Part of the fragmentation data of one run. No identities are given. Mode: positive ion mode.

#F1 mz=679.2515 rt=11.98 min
337.1046 (40), 338.1098 (10), 365.1346 (100), 366.1431 (30), 367.1443 (5), 677.4065 (7)

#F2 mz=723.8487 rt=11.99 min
175.1325 (55), 313.2000 (41), 409.2619 (48), 438.2866 (85), 467.3126 (90), 496.3279 (52), 505.3323 (100), 525.3475 (43), 621.4224 (58), 679.4611 (66)

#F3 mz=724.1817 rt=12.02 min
389.2471 (45), 409.2678 (100), 409.7707 (37), 467.3109 (86), 468.3106 (39), 505.3372 (47), 525.3482 (58), 554.3712 (39), 621.4294 (42), 679.4631 (37)

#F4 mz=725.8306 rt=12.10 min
351.2197 (2), 380.2453 (4), 409.2680 (4), 438.2890 (2), 447.2954 (3), 467.3063 (2), 496.3279 (2), 525.3475 (3), 525.8511 (2), 725.8297 (100)

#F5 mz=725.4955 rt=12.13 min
186.1244 (2), 371.2371 (1), 380.2446 (1), 409.2719 (1), 438.2863 (4), 447.2888 (1), 496.3292 (2), 525.3496 (2), 563.3794 (1), 725.4945 (100)

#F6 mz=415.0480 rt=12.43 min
105.0333 (30), 149.0598 (100), 150.0628 (8), 150.9851 (11), 195.0089 (10), 212.9834 (12), 238.9984 (19), 265.0136 (6), 283.0266 (32), 284.0257 (6)

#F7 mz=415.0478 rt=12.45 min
105.0337 (39), 149.0599 (100), 150.0634 (10), 150.9842 (12), 195.0110 (8), 212.9850 (12), 230.9926 (6), 238.9998 (17), 265.0173 (5), 283.0263 (23)

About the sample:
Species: Homo sapiens
Acquired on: maXis
Preparation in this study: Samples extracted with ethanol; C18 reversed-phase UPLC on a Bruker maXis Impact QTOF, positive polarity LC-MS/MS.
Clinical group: healthy late preterm infant
Method: C18 RP-UPLC maXis Impact positive mode
Material: skin swab
